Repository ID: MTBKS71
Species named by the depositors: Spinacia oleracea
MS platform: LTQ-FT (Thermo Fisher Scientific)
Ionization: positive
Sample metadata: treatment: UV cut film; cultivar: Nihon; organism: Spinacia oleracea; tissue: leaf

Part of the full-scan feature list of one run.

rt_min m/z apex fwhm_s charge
55.09 608.275 7.8e3 7 -
55.11 534.938 2.6e4 9 3
55.11 691.077 1.6e4 7 -
55.11 626.347 1.4e4 16 -
55.11 614.289 1.3e4 15 -
55.11 552.865 1.1e4 18 -
55.11 821.407 8.3e3 6 -
55.11 460.725 8.2e3 26 -
55.11 502.607 8.1e3 11 -
55.16 267.951 1.8e4 7 -
55.35 405.216 1.2e4 11 2
55.35 818.918 1.2e4 14 -
55.35 552.855 1.2e4 11 -
55.35 405.708 1.1e4 9 -
55.35 405.466 1.1e4 8 -
55.35 1105.688 8.0e3 11 -
55.78 821.911 1.6e4 43 1
55.81 270.145 1.4e4 14 -
55.81 614.274 8.4e3 16 -
55.81 691.061 8.1e3 12 -
55.81 405.216 8.0e3 14 2
56.12 309.998 2.0e4 35 1
56.22 821.911 1.4e4 32 -
56.26 203.098 1.8e4 55 -
56.26 270.145 1.7e4 14 3
56.26 818.417 1.7e4 16 1
56.26 270.313 1.5e4 12 -
56.26 405.216 1.0e4 6 2
56.26 405.466 8.0e3 17 -
56.26 829.392 7.9e3 9 1
56.51 270.145 1.3e4 8 3
